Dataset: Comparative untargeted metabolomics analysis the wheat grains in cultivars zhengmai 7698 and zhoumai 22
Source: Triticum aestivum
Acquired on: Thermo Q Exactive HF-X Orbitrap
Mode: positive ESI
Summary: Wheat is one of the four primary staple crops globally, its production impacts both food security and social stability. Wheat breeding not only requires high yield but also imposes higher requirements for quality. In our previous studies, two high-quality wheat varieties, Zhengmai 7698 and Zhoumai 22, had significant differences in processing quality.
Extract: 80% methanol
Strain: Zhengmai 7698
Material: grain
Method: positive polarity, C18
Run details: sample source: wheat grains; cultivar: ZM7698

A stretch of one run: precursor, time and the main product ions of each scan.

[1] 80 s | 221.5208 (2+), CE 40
104.107 (1.00) 105.111 (0.05)

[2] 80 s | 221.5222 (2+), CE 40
104.107 (1.00) 105.111 (0.04)

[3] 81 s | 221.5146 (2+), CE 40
104.107 (1.00) 105.111 (0.04)

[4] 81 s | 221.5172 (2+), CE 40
104.107 (1.00) 105.111 (0.05)

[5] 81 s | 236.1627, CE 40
118.086 (1.00) 119.090 (0.93)

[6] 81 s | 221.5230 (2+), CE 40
104.107 (1.00) 105.111 (0.05)

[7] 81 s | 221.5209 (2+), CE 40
104.107 (1.00) 105.111 (0.05)

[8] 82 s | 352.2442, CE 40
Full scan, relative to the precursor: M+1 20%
118.087 (1.00) 235.165 (0.29) 272.066 (0.07)

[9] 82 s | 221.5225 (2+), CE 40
104.107 (1.00) 105.111 (0.05)

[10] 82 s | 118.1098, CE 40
59.074 (1.00) 58.066 (0.78) 62.482 (0.08)

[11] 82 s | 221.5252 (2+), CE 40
104.107 (1.00) 58.066 (0.06) 105.111 (0.05)

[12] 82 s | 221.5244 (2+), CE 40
104.107 (1.00) 58.066 (0.06) 105.111 (0.05)

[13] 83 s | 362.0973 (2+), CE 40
281.071 (1.00) 191.039 (0.39) 272.066 (0.37)
85.029 (0.36) 200.044 (0.28) 362.097 (0.23)
127.039 (0.22) 281.572 (0.20) 182.034 (0.19)
158.996 (0.17) 261.028 (0.16) 97.029 (0.14)
219.018 (0.14) 170.997 (0.14) 145.050 (0.14)
69.034 (0.13) 279.039 (0.11) 201.007 (0.09)
98.976 (0.09) 73.029 (0.08) 300.946 (0.08)
146.024 (0.08) 182.997 (0.08) 272.567 (0.07)
155.029 (0.06)

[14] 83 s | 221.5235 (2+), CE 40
104.107 (1.00) 58.066 (0.07) 105.111 (0.04)

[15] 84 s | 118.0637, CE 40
59.074 (1.00) 58.066 (0.70)

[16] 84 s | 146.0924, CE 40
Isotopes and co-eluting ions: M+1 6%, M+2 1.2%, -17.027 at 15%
62.421 (1.00) 62.424 (0.68) 53.503 (0.49)
137.678 (0.47) 82.956 (0.46) 71.482 (0.45)
72.247 (0.45) 64.159 (0.42)

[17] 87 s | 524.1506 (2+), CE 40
443.123 (1.00) 272.065 (0.66) 191.039 (0.54)
362.097 (0.41) 182.034 (0.36) 524.150 (0.35)
353.092 (0.30) 443.625 (0.23) 85.029 (0.18)
200.044 (0.18) 261.028 (0.15) 127.039 (0.14)
434.118 (0.14) 170.997 (0.14) 201.007 (0.10)
263.060 (0.10) 219.018 (0.10) 97.029 (0.10)
321.049 (0.10) 158.997 (0.10) 272.567 (0.09)
146.023 (0.09) 73.029 (0.09) 182.997 (0.08)
362.599 (0.08) 145.050 (0.07) 161.028 (0.07)
155.028 (0.07)

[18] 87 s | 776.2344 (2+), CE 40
524.150 (1.00) 443.122 (0.60) 272.065 (0.53)
191.039 (0.47) 524.654 (0.34) 182.034 (0.31)
300.961 (0.30) 443.623 (0.19) 362.097 (0.15)
261.028 (0.15) 127.039 (0.14) 221.558 (0.12)
263.061 (0.11) 200.045 (0.11) 219.017 (0.10)
146.024 (0.09) 221.537 (0.09) 719.673 (0.08)
225.617 (0.07) 1484.390 (0.07) 182.997 (0.07)
182.535 (0.07) 144.120 (0.06) 363.066 (0.06)

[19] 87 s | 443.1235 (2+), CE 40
272.065 (1.00) 362.097 (0.39) 191.039 (0.34)
182.034 (0.23) 272.567 (0.18) 281.071 (0.14)
200.044 (0.13) 443.123 (0.12) 85.029 (0.11)
261.028 (0.10) 362.599 (0.09) 170.997 (0.08)
127.039 (0.08) 158.997 (0.08) 73.029 (0.08)
219.018 (0.08) 146.023 (0.07) 201.007 (0.07)
161.028 (0.07) 155.028 (0.06) 97.029 (0.06)
321.049 (0.05) 263.060 (0.05) 182.996 (0.05)
69.034 (0.04) 191.541 (0.04)

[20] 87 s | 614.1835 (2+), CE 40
272.065 (1.00) 443.123 (0.97) 362.097 (0.78)
85.029 (0.74) 300.966 (0.66) 127.039 (0.53)
145.049 (0.52) 191.039 (0.39) 443.624 (0.32)
200.046 (0.31) 177.033 (0.29) 355.075 (0.27)
182.035 (0.27) 231.044 (0.25) 356.077 (0.24)
272.567 (0.23) 710.349 (0.23) 97.029 (0.23)
279.001 (0.22) 232.047 (0.22) 163.060 (0.18)
362.597 (0.18) 261.029 (0.17) 485.118 (0.17)
185.038 (0.16) 281.071 (0.16) 325.113 (0.14)
219.020 (0.14)

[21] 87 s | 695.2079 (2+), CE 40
524.151 (1.00) 300.982 (0.76) 443.125 (0.59)
300.940 (0.41) 191.040 (0.39) 710.433 (0.36)
272.066 (0.33) 524.651 (0.25) 200.044 (0.25)
281.070 (0.21) 443.621 (0.19) 127.040 (0.19)
1094.438 (0.17) 132.664 (0.16) 604.223 (0.16)
133.387 (0.16) 255.488 (0.15) 712.089 (0.15)
259.182 (0.15) 349.477 (0.14) 183.317 (0.13)

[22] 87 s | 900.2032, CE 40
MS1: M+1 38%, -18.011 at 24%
300.953 (1.00) 275.993 (0.56) 396.034 (0.54)
301.001 (0.30) 94.064 (0.27) 378.016 (0.25)

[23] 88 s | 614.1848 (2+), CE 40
443.123 (1.00) 272.065 (0.81) 362.097 (0.71)
191.039 (0.60) 85.029 (0.48) 127.039 (0.38)
145.050 (0.30) 300.948 (0.26) 200.044 (0.25)
182.034 (0.24) 279.002 (0.23) 163.060 (0.23)
97.029 (0.23) 443.625 (0.22) 261.029 (0.18)
355.073 (0.17) 272.568 (0.17) 281.071 (0.17)
158.997 (0.14) 231.044 (0.13) 325.112 (0.13)
356.077 (0.12) 177.033 (0.12) 709.154 (0.11)
300.990 (0.11) 146.023 (0.11) 362.601 (0.11)
321.049 (0.10)

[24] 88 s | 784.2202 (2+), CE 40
184.074 (1.00) 127.039 (0.85) 300.968 (0.70)
145.050 (0.69) 163.060 (0.61) 325.113 (0.48)
277.001 (0.38) 397.041 (0.33) 186.969 (0.30)
337.022 (0.29) 709.323 (0.22) 709.188 (0.21)
118.086 (0.16) 370.082 (0.12) 987.089 (0.11)
210.971 (0.10) 272.064 (0.10) 257.988 (0.10)
124.999 (0.09)

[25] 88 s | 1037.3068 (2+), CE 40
213.917 (1.00) 213.943 (0.44) 300.950 (0.32)
973.787 (0.12) 595.993 (0.11) 667.911 (0.10)
654.105 (0.10) 313.568 (0.08)

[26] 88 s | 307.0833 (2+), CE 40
179.048 (1.00) 76.022 (0.88) 162.022 (0.56)
84.045 (0.39) 233.059 (0.28) 116.017 (0.23)
130.050 (0.22) 144.011 (0.16) 142.032 (0.12)
58.996 (0.08) 245.059 (0.05) 170.027 (0.05)

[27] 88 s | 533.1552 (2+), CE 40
362.097 (1.00) 85.029 (0.91) 127.039 (0.78)
279.001 (0.75) 145.050 (0.63) 281.074 (0.53)
191.039 (0.36) 97.029 (0.34) 399.042 (0.34)
339.022 (0.31) 163.060 (0.29) 200.044 (0.28)
277.001 (0.22) 236.991 (0.21) 362.599 (0.20)
309.012 (0.20) 188.969 (0.20) 91.039 (0.17)
182.034 (0.16) 176.969 (0.15) 218.980 (0.14)
261.028 (0.14) 272.066 (0.14) 561.097 (0.14)
186.969 (0.13) 280.001 (0.13) 371.084 (0.11)
158.996 (0.11)

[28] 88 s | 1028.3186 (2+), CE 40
216.245 (1.00) 216.219 (0.81) 300.969 (0.43)
524.147 (0.30) 272.064 (0.25) 1011.155 (0.24)
1308.411 (0.23) 1449.409 (0.22) 162.679 (0.20)
785.430 (0.20) 436.292 (0.19) 310.315 (0.19)
563.255 (0.18)

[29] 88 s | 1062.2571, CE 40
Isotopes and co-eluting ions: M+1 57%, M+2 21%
300.961 (1.00) 396.034 (0.59) 275.992 (0.35)
710.727 (0.31)

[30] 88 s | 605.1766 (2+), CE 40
353.092 (1.00) 272.065 (0.26) 191.039 (0.25)
353.593 (0.22) 182.034 (0.19) 213.588 (0.11)
263.061 (0.09) 200.044 (0.06) 85.029 (0.06)
170.996 (0.06) 127.039 (0.06) 97.029 (0.06)
201.007 (0.05) 261.028 (0.05) 219.018 (0.05)
182.998 (0.04) 146.023 (0.04)

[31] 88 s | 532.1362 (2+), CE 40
85.029 (1.00) 277.001 (0.98) 127.039 (0.89)
145.050 (0.75) 397.043 (0.57) 186.969 (0.53)
337.021 (0.50) 163.060 (0.38) 97.029 (0.32)
198.969 (0.28) 216.979 (0.26) 234.990 (0.23)
276.004 (0.22) 174.969 (0.22) 280.052 (0.22)
362.097 (0.21) 307.011 (0.19) 370.082 (0.19)
91.040 (0.19) 279.002 (0.16) 559.096 (0.15)
213.557 (0.15) 185.972 (0.14) 281.072 (0.12)
279.553 (0.11) 289.001 (0.11) 379.034 (0.10)
369.585 (0.10)

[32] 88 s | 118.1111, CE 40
59.074 (1.00) 58.066 (0.70) 107.039 (0.23)

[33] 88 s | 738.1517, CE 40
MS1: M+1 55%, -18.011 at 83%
300.951 (1.00) 277.001 (0.36) 275.993 (0.33)
300.994 (0.23) 710.151 (0.23) 456.056 (0.22)
710.005 (0.21) 396.039 (0.19) 150.870 (0.14)
173.962 (0.13) 198.966 (0.11)

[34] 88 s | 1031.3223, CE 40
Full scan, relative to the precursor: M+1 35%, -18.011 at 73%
300.964 (1.00) 527.155 (0.34) 365.105 (0.23)
710.026 (0.19) 710.145 (0.18) 269.246 (0.18)
336.897 (0.14) 513.623 (0.14) 107.867 (0.13)
90.966 (0.13)

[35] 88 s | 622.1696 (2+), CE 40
118.087 (1.00) 163.060 (0.58) 145.050 (0.43)
127.039 (0.36) 325.113 (0.30) 97.029 (0.15)
91.039 (0.12) 300.986 (0.05) 221.558 (0.04)
277.000 (0.04) 289.092 (0.04)

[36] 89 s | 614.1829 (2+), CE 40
272.065 (1.00) 443.124 (0.99) 214.256 (0.87)
362.098 (0.73) 191.039 (0.63) 85.029 (0.58)
127.039 (0.35) 182.033 (0.34) 200.044 (0.33)
443.624 (0.31) 145.050 (0.26) 300.957 (0.24)
362.597 (0.21) 97.029 (0.19) 231.044 (0.18)
170.997 (0.18) 163.060 (0.18) 279.001 (0.17)
261.029 (0.17) 355.072 (0.16) 272.568 (0.14)
356.078 (0.14) 177.033 (0.12) 263.060 (0.11)
339.019 (0.10) 158.997 (0.10) 91.039 (0.10)
146.023 (0.10)

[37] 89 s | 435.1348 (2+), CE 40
264.077 (1.00) 245.051 (0.51) 85.029 (0.45)
127.039 (0.34) 273.082 (0.27) 264.578 (0.26)
155.019 (0.24) 305.072 (0.20) 145.050 (0.20)
354.108 (0.19) 97.029 (0.18) 183.050 (0.17)
174.045 (0.14) 69.034 (0.12) 185.030 (0.12)
246.053 (0.11) 173.030 (0.10) 143.019 (0.10)
73.029 (0.10) 353.593 (0.09) 255.072 (0.09)
354.608 (0.09) 265.078 (0.08) 153.040 (0.08)
365.094 (0.08) 273.583 (0.08) 167.019 (0.08)
191.070 (0.07)

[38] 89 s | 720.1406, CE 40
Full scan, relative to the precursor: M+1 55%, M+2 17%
214.965 (1.00) 214.938 (0.38) 396.035 (0.33)
277.001 (0.29) 300.946 (0.25) 275.992 (0.22)
186.969 (0.22) 300.986 (0.21) 203.972 (0.14)
185.963 (0.14) 144.958 (0.13) 131.950 (0.12)
689.638 (0.12) 472.389 (0.11) 116.837 (0.11)
642.026 (0.10)

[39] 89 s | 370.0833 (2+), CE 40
85.029 (1.00) 127.039 (0.71) 277.000 (0.66)
145.049 (0.55) 97.029 (0.33) 397.042 (0.33)
186.969 (0.32) 69.034 (0.30) 174.969 (0.26)
198.969 (0.24) 234.991 (0.22) 337.023 (0.20)
279.001 (0.20) 307.011 (0.18) 216.979 (0.15)
91.039 (0.14) 295.012 (0.13) 300.950 (0.13)
276.004 (0.13) 61.029 (0.12) 399.044 (0.11)
73.029 (0.10) 236.991 (0.09) 99.044 (0.08)
176.970 (0.08) 57.034 (0.08) 210.969 (0.08)
280.051 (0.08)

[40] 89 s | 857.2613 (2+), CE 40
216.395 (1.00) 353.090 (0.41) 272.065 (0.28)
300.954 (0.16) 338.004 (0.13) 145.048 (0.12)
224.416 (0.12) 226.863 (0.11) 472.103 (0.11)

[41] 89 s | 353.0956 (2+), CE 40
353.092 (1.00) 272.065 (0.89) 182.034 (0.39)
191.039 (0.39) 263.060 (0.32) 85.029 (0.24)
272.567 (0.18) 127.039 (0.16) 97.029 (0.15)
170.997 (0.14) 219.018 (0.14) 201.007 (0.13)
245.050 (0.12) 57.034 (0.12) 73.029 (0.12)
69.034 (0.11) 261.028 (0.11) 200.045 (0.11)
158.996 (0.10) 182.997 (0.09) 145.049 (0.09)
98.976 (0.09) 161.028 (0.08) 273.084 (0.08)
146.023 (0.08) 236.149 (0.07) 216.225 (0.07)
264.077 (0.07)

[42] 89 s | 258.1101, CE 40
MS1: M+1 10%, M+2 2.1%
104.107 (1.00) 258.110 (0.46) 125.000 (0.25)
86.097 (0.15) 184.074 (0.14) 60.082 (0.06)

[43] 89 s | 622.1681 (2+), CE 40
118.087 (1.00) 163.060 (0.56) 145.050 (0.54)
127.039 (0.41) 325.113 (0.27) 97.029 (0.20)
91.040 (0.12) 300.951 (0.11) 289.095 (0.05)
277.001 (0.04)

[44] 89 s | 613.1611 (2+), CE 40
231.044 (1.00) 355.074 (0.90) 484.116 (0.51)
177.033 (0.50) 300.970 (0.46) 443.126 (0.46)
613.157 (0.43) 185.038 (0.38) 362.097 (0.35)
127.039 (0.35) 85.029 (0.34) 272.066 (0.34)
130.050 (0.33) 235.021 (0.27) 277.001 (0.26)
145.049 (0.24) 163.060 (0.21) 709.298 (0.19)
186.969 (0.19) 131.046 (0.16) 538.127 (0.15)
409.086 (0.15) 191.040 (0.15) 97.029 (0.14)
595.151 (0.12) 162.022 (0.12) 337.023 (0.11)
198.969 (0.11)

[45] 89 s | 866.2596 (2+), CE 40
300.985 (1.00) 300.940 (0.87) 710.281 (0.55)
543.136 (0.27) 181.013 (0.22) 158.315 (0.18)

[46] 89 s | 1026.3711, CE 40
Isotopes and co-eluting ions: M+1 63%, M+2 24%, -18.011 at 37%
300.976 (1.00) 162.171 (0.57) 325.115 (0.53)
621.759 (0.51) 672.375 (0.49) 74.952 (0.44)
464.720 (0.43)

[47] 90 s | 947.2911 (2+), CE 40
300.960 (1.00) 710.209 (0.21) 710.069 (0.19)
378.697 (0.14) 1361.432 (0.13) 204.101 (0.12)
1294.287 (0.11) 247.082 (0.11) 216.823 (0.11)
818.288 (0.11) 215.525 (0.11) 188.493 (0.11)
289.994 (0.10)

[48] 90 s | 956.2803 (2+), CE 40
214.114 (1.00) 300.953 (0.25) 214.092 (0.09)
1407.465 (0.09) 893.970 (0.08) 875.462 (0.08)
802.213 (0.07) 164.776 (0.07) 788.606 (0.06)

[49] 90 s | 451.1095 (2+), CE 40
85.029 (1.00) 127.039 (0.83) 277.001 (0.69)
145.050 (0.59) 186.969 (0.40) 397.043 (0.40)
337.022 (0.37) 69.034 (0.32) 97.029 (0.31)
280.052 (0.30) 174.969 (0.24) 234.990 (0.21)
198.969 (0.19) 216.979 (0.19) 279.001 (0.18)
307.011 (0.17) 213.671 (0.16) 279.553 (0.16)
276.004 (0.14) 281.051 (0.13) 185.972 (0.12)
91.039 (0.11) 399.042 (0.09) 99.045 (0.09)
339.022 (0.09) 289.002 (0.09) 289.057 (0.08)
163.060 (0.08)

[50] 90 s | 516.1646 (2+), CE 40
245.051 (1.00) 354.108 (0.96) 264.077 (0.75)
85.029 (0.70) 127.039 (0.61) 305.072 (0.42)
345.103 (0.42) 435.136 (0.39) 145.050 (0.38)
155.019 (0.36) 97.029 (0.30) 354.609 (0.27)
185.030 (0.25) 183.050 (0.23) 174.045 (0.22)
434.620 (0.17) 264.578 (0.15) 91.039 (0.15)
273.082 (0.14) 73.029 (0.14) 173.030 (0.14)
527.146 (0.13) 300.962 (0.13) 365.092 (0.13)
246.052 (0.13) 345.604 (0.13) 407.103 (0.12)
255.072 (0.10)

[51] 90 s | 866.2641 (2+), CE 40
213.535 (1.00) 300.953 (0.22) 705.180 (0.08)
524.153 (0.07) 765.526 (0.06) 182.148 (0.05)
1106.354 (0.05) 120.605 (0.05)
